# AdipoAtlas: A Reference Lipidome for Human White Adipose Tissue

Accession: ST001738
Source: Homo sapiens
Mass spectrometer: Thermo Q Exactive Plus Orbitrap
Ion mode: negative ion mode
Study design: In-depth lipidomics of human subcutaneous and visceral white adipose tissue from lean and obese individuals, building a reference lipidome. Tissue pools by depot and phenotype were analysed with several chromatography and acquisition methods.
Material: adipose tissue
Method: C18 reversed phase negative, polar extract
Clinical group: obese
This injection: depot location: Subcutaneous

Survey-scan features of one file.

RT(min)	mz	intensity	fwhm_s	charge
16.49	773.581	7.2e5	14	1
16.49	912.519	1.5e5	16	1
16.49	784.550	1.2e5	17	-
16.49	836.581	5.2e4	15	-
16.50	178.978	2.8e5	7	-
16.50	980.506	4.1e4	16	1
16.51	556.494	5.8e4	11	-
16.51	785.553	5.4e4	16	1
16.54	745.567	6.5e4	11	1
16.54	811.569	5.0e4	16	-
16.54	766.515	4.5e4	15	-
16.56	817.535	3.7e4	9	-
16.56	885.549	2.5e5	10	1
16.56	744.563	1.6e5	11	-
16.56	921.567	6.0e4	12	-
16.59	852.576	1.0e6	14	-
16.59	894.547	5.5e5	12	1
16.59	829.569	1.6e5	10	1
16.59	226.966	1.2e5	2	-
16.59	740.524	1.1e5	12	-
16.59	816.531	7.3e4	11	-
16.59	1030.522	5.8e4	11	-
16.60	956.518	4.7e4	12	1
16.60	884.519	4.2e4	10	1
16.61	962.535	1.6e5	14	1
16.61	893.587	3.9e4	17	-
16.62	741.527	5.1e4	13	-
16.63	226.966	1.1e5	4	-
16.64	853.579	5.5e5	15	1
16.64	794.534	2.3e5	11	-
16.64	920.563	1.2e5	11	-
16.64	747.518	1.1e5	22	1
16.64	766.540	5.2e4	10	-
16.65	592.489	1.2e5	10	-
16.65	762.585	3.9e4	9	-
16.67	591.495	1.5e5	11	-
16.67	617.511	8.3e4	10	-
16.67	580.511	7.5e4	9	-
16.67	821.553	5.0e4	11	-
16.69	134.866	5.7e5	10	-
